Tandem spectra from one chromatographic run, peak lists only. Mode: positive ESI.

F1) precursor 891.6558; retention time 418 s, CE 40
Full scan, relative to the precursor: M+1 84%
67.0550; 43
79.0549; 35
91.0547; 40
93.0703; 37
102.1280; 999
184.0736; 34
649.5179; 497

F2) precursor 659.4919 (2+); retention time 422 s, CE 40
102.0917; 172
123.1169; 135
145.0497; 71
166.1590; 38
184.1694; 86
202.1077; 161
245.1482; 23
284.1864; 50
285.1815; 54
311.2938; 187
313.2739; 31
324.2183; 23
368.3520; 233
508.8954; 48
585.3729; 23
609.4474; 43
659.4920; 999
868.5450; 52

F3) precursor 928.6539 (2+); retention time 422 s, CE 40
130.6383; 40
145.0493; 218
166.1581; 52
202.1071; 374
228.1227; 56
283.2629; 398
284.1842; 85
284.2649; 59
285.1798; 117
340.3198; 484
341.3222; 92
546.9188; 40
623.4999; 57
721.1325; 45
778.5640; 47
928.6473; 999
1110.3623; 44
1673.1193; 47

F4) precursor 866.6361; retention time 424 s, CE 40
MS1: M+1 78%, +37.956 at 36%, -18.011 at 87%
60.0816; 37
71.0737; 33
86.0969; 266
98.9843; 36
124.9998; 197
184.0730; 999
808.5827; 84

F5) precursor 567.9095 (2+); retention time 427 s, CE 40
81.0704; 643
84.0812; 595
95.0862; 199
102.0916; 531
123.1169; 508
145.0490; 228
184.0732; 253
202.1075; 547
284.1832; 145
311.2940; 407
340.5421; 126
368.3518; 312
372.7414; 146
467.8572; 245
468.3589; 180
567.9107; 999
590.2914; 134
1062.0129; 177

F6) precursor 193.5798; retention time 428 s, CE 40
58.0658; 239
99.1139; 123
108.9633; 136
135.0438; 999
156.8563; 153

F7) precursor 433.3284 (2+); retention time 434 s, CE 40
81.0703; 433
84.0812; 259
95.0860; 106
99.0442; 275
102.0918; 568
115.0391; 195
123.1169; 395
145.0495; 162
159.0649; 231
202.1070; 215
216.1231; 400
308.6958; 100
311.2936; 575
326.2683; 792
341.2387; 104
368.3520; 385
433.3286; 999
568.4551; 176

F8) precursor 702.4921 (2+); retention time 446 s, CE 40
99.0443; 97
102.0916; 210
115.0391; 52
123.1169; 204
145.0493; 88
159.0650; 77
166.1597; 42
202.1069; 148
216.1229; 199
283.2622; 201
284.1848; 48
285.1817; 76
340.3207; 232
391.7435; 55
453.8404; 61
494.8828; 34
595.4313; 64
702.4918; 999

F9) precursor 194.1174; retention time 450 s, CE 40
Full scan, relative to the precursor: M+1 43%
58.0660; 239
59.9814; 30
107.0495; 167
115.8472; 29
122.0967; 37
124.0759; 50
135.0439; 958
149.0585; 48
152.0704; 52
176.1071; 55
194.1171; 999

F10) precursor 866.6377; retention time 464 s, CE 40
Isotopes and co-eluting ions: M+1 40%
60.0815; 33
86.0970; 278
98.9843; 32
118.0865; 35
124.9999; 179
184.0732; 999
808.5799; 113

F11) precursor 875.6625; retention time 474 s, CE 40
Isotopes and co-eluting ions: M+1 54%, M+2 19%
67.0549; 32
79.0549; 40
81.0706; 31
91.0548; 38
102.1281; 999
184.0735; 54
385.2726; 245
390.2756; 88

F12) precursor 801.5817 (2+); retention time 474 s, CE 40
120.9656; 31
123.1170; 99
128.1065; 36
145.0495; 105
164.0076; 33
184.0730; 97
202.1073; 139
284.1837; 38
285.1819; 35
311.2941; 186
312.2970; 30
368.3514; 214
369.3557; 49
650.9913; 28
660.5082; 63
758.4846; 49
801.5810; 999
1418.9814; 29

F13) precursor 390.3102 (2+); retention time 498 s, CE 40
58.0658; 56
70.4189; 60
73.0292; 396
81.0704; 252
82.1592; 56
84.0813; 226
88.1129; 135
95.0859; 85
102.0917; 221
102.1280; 56
123.1170; 385
130.0862; 999
156.1019; 60
311.2917; 297
368.3511; 267
390.3106; 842
568.4544; 123
583.5488; 75

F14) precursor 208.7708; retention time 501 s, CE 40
76.3276; 355
83.3123; 356
96.5881; 999
102.3269; 388
127.8426; 398
151.4280; 378
190.6352; 453

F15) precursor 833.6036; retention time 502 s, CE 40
86.0969; 388
105.0598; 229
125.0002; 400
184.0733; 999
191.8979; 262
303.1771; 293
450.7913; 311
507.4607; 279
547.1378; 272

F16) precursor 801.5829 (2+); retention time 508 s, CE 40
123.1165; 123
124.9993; 77
145.0490; 99
184.0727; 161
184.1693; 92
185.0764; 52
202.1069; 193
284.1836; 65
285.1815; 51
311.2944; 129
368.3528; 239
369.3549; 61
373.5777; 47
385.2728; 133
386.2767; 137
416.2908; 71
650.9976; 68
801.5807; 999

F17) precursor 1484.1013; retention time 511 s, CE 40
124.9998; 222
184.0731; 999
734.5692; 396

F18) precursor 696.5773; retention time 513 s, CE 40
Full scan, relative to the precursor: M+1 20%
57.0707; 89
71.0863; 48
85.1018; 34
121.0652; 33
283.2625; 999

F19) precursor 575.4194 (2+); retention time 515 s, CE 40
81.0705; 590
84.0813; 665
95.0862; 178
99.0444; 391
102.0917; 837
115.0394; 137
123.1171; 640
145.0491; 240
159.0649; 410
202.1073; 725
216.1227; 439
284.1846; 112
311.2924; 504
312.2968; 157
368.3511; 553
369.3579; 152
575.4169; 999
699.4078; 130

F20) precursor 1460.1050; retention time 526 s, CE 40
124.9999; 244
184.0731; 999
185.0767; 61
760.5839; 225
761.5872; 224

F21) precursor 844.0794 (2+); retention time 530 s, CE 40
123.1167; 118
145.0493; 98
159.0643; 63
166.1583; 41
184.0727; 68
184.1327; 30
202.1069; 224
216.1227; 121
283.2632; 169
284.1846; 41
285.1798; 53
340.3198; 195
533.3320; 37
574.3637; 31
737.0237; 36
844.0751; 999
1265.7581; 32
1389.9739; 52

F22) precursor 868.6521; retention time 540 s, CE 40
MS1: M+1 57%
71.0736; 36
86.0969; 301
124.9998; 178
184.0730; 999
810.5974; 99

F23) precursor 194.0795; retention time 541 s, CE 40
58.0660; 265
107.0494; 148
134.0969; 44
135.0439; 999
176.1079; 52

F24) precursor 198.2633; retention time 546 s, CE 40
97.9864; 391
100.1123; 457
123.0804; 999
152.0124; 428

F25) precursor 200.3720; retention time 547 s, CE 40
52.9322; 762
68.0563; 888
74.0970; 999
75.1003; 813
78.9547; 972
97.1237; 790
179.9722; 957

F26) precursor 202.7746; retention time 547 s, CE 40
57.5734; 964
61.4967; 858
65.7468; 876
124.5073; 929
164.1223; 907
173.5131; 999

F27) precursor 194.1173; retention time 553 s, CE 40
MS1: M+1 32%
58.0661; 182
107.0494; 132
135.0440; 909
148.1123; 73
149.0595; 60
152.0708; 46
194.1173; 999

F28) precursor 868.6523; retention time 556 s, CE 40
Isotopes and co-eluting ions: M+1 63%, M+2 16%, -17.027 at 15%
71.0737; 41
86.0970; 301
98.9845; 37
124.9999; 212
184.0731; 999
810.5997; 123

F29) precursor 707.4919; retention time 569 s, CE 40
52.9188; 456
65.0588; 559
184.0731; 901
327.0769; 999
334.6944; 491
406.7329; 577
554.1508; 659

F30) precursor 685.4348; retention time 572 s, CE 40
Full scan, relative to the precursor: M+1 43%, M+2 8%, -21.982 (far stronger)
66.8890; 36
67.0550; 99
68.0578; 47
81.0705; 89
83.0863; 40
91.0547; 60
93.0701; 47
95.0862; 61
119.0857; 47
142.1414; 37
151.9832; 37
337.2744; 85
338.2748; 52
345.2935; 40
402.4695; 42
509.3239; 51
685.4354; 999

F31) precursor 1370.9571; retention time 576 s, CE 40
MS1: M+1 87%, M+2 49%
251.0464; 55
327.0769; 502
383.1407; 230
439.2018; 409
495.2645; 661
551.3247; 100
607.3892; 288
663.4535; 999
708.5032; 112

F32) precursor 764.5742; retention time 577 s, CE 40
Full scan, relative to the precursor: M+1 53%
60.0817; 84
102.1281; 999

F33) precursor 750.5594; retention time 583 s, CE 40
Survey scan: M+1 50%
88.1126; 999

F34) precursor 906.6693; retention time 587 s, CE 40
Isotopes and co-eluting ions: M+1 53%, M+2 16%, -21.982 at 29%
86.0970; 269
98.9844; 39
125.0000; 164
184.0731; 999
848.6149; 138

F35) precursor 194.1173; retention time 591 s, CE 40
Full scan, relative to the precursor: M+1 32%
58.0659; 235
107.0494; 136
134.0959; 28
135.0439; 898
148.1114; 33
149.0591; 37
152.0704; 27
194.1172; 999

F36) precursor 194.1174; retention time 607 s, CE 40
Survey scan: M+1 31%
58.0660; 241
69.0343; 30
107.0495; 138
133.0643; 37
134.0957; 33
135.0439; 829
148.1122; 47
149.0594; 30
152.0706; 38
176.1067; 52
194.1170; 999

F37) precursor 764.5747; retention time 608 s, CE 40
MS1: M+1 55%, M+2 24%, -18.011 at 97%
60.0817; 85
102.1281; 999

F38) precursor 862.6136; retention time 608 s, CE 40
60.0816; 46
71.0737; 36
86.0970; 276
98.9846; 36
124.9999; 206
184.0731; 999

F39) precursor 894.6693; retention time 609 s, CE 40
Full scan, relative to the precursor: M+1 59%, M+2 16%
71.0736; 33
86.0969; 289
98.9846; 34
124.9998; 192
184.0730; 999
836.6109; 108

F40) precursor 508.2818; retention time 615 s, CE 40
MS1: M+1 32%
88.1129; 999
91.0542; 399
101.9421; 402
133.8939; 384
285.1803; 462
317.9377; 423
328.7670; 417
344.1512; 442
508.2803; 519

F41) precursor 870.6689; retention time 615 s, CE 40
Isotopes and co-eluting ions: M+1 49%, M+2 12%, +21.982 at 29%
71.0737; 37
86.0969; 297
124.9999; 193
184.0732; 999
812.6110; 145

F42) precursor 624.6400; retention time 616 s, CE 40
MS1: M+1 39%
88.1126; 999
282.2780; 44

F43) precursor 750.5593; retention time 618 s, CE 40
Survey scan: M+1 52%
88.1126; 999
184.0731; 65

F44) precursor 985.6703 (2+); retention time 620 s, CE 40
145.0485; 407
159.0643; 145
166.1578; 114
184.1326; 101
202.1073; 775
216.1227; 545
228.1241; 118
283.2624; 597
284.1869; 173
284.2674; 113
285.1800; 334
298.2005; 117
340.3199; 740
341.3223; 185
451.8473; 84
453.8350; 105
985.6690; 999
1131.2933; 95

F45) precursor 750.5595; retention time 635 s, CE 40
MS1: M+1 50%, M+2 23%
88.1126; 999

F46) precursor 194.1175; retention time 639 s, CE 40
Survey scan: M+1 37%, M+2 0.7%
58.0660; 201
105.0701; 34
107.0493; 141
124.0752; 33
133.0645; 29
134.0958; 39
135.0439; 850
148.1118; 64
149.0594; 46
176.1068; 54
194.1171; 999

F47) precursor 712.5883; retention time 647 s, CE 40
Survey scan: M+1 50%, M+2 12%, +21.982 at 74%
88.1126; 999
372.0681; 448
426.1524; 431
692.1544; 484

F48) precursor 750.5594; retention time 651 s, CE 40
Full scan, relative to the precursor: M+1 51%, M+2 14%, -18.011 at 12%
88.1126; 999

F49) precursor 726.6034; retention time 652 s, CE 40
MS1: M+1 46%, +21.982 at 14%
51.4057; 69
59.0612; 138
60.0817; 999
102.1280; 122
319.6021; 74

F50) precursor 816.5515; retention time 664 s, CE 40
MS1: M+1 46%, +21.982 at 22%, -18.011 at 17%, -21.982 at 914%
57.0708; 188
67.0550; 258
71.0859; 118
79.0549; 190
81.0705; 103
86.0970; 125
91.0546; 271
93.0703; 147
95.0857; 221
105.0701; 150
120.9660; 785
164.0080; 947
184.0727; 599
437.3586; 87
653.5504; 114
675.5339; 999
773.5069; 560
816.5472; 674

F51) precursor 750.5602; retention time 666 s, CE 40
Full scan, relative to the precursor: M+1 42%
88.1126; 999

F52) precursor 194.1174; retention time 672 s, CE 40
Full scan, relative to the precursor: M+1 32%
58.0660; 184
107.0496; 178
133.0645; 43
135.0439; 937
148.1120; 42
149.0590; 55
152.0709; 42
176.1062; 48
194.1171; 999

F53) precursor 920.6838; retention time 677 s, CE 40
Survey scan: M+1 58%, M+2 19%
71.0736; 50
86.0969; 290
98.9845; 45
124.9998; 229
184.0730; 999
862.6227; 147

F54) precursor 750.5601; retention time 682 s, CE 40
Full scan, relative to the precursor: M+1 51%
88.1126; 999

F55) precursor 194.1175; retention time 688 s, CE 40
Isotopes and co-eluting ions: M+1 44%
51.0563; 29
58.0660; 213
105.0697; 49
107.0494; 125
134.0964; 39
135.0439; 740
148.1117; 59
149.0594; 31
176.1068; 72
194.1171; 999

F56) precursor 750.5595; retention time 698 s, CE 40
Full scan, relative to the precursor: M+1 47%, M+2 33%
67.0550; 33
81.0704; 32
88.1126; 999
120.9661; 61
164.0081; 91
707.4995; 50

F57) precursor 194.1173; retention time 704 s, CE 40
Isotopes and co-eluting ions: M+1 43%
58.0660; 205
63.8971; 31
69.9437; 35
73.0733; 29
74.1012; 32
83.0779; 30
107.0494; 185
133.0660; 36
135.0440; 908
148.1114; 66
152.0705; 53
176.1067; 56
194.1171; 999

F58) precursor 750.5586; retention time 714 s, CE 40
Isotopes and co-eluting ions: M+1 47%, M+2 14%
88.1126; 999

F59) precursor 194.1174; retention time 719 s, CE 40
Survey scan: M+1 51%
58.0660; 223
105.0704; 40
107.0493; 153
133.0644; 40
135.0440; 868
144.9884; 28
148.1115; 51
152.0697; 45
152.1075; 38
176.1068; 65
194.1171; 999

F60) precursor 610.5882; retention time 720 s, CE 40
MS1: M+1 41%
158.1608; 213
220.9650; 281
264.2672; 999
282.2790; 295
283.2609; 284
313.2744; 213
532.3872; 236
548.5387; 374
599.8488; 233

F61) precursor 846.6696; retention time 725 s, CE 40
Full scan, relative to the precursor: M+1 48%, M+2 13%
60.0815; 49
71.0735; 37
86.0970; 317
124.9998; 195
184.0730; 999
705.5811; 48
788.6096; 100

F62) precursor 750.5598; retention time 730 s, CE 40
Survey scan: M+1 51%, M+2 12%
88.1126; 999

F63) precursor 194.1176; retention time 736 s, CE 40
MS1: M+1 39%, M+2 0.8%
58.0660; 211
105.0702; 26
107.0496; 156
133.0646; 30
134.0960; 31
135.0439; 790
148.1118; 86
152.0703; 37
176.1057; 33
194.1172; 999

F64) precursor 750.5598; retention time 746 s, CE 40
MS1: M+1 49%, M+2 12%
88.1126; 999

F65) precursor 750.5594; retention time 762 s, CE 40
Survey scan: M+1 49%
88.1126; 999

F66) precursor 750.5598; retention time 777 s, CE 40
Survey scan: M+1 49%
88.1126; 999

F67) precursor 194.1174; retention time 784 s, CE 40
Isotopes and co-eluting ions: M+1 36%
58.0660; 239
107.0495; 136
124.0759; 50
133.0647; 55
134.0961; 69
135.0439; 771
152.0707; 62
167.9494; 41
176.1073; 62
194.1173; 999

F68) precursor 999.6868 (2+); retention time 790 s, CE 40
145.0496; 258
159.0644; 124
166.1590; 56
202.1069; 645
216.1227; 277
228.1222; 60
284.1848; 83
285.1805; 148
298.2007; 62
311.2935; 368
312.2979; 76
324.2160; 76
368.3514; 447
369.3547; 86
609.4459; 67
751.0349; 57
893.1161; 119
999.6808; 999

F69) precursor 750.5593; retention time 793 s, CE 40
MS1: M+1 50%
88.1126; 999
184.0731; 80

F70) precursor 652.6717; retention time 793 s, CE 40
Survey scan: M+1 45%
88.1126; 999

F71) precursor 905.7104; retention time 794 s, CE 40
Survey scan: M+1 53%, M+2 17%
67.0548; 49
79.0549; 40
88.1125; 34
91.0547; 39
95.0854; 39
102.1281; 999
184.0723; 60
385.2726; 344
420.3239; 128
551.4650; 31
663.5691; 33

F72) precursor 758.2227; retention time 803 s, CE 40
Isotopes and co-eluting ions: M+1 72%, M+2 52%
73.0475; 865
91.0578; 778
149.0447; 450
167.0552; 356
221.0839; 182
225.0424; 337
239.0945; 198
266.9984; 145
281.0503; 319
283.0297; 168
285.0091; 142
299.0610; 999
344.9757; 252
355.0692; 221
359.0278; 320
415.0355; 199
429.0872; 253
503.1057; 173

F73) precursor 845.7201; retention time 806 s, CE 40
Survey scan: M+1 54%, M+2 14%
60.0816; 46
71.0738; 30
86.0970; 259
98.9845; 35
124.9999; 166
184.0730; 999

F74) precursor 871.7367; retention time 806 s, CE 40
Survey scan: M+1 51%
71.0737; 34
86.0969; 275
98.9845; 39
104.1073; 41
124.9998; 189
184.0731; 999
198.9677; 33

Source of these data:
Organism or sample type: Mus musculus
MS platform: Thermo Q Exactive Plus Orbitrap
Method: positive ion mode, reversed phase C18
Treatment: transverse aortic constriction
Genotype: Fgf21 floxed control (wild type)
Material: heart
Time: 3 days post-surgery
Sample: sample source: Heart
Data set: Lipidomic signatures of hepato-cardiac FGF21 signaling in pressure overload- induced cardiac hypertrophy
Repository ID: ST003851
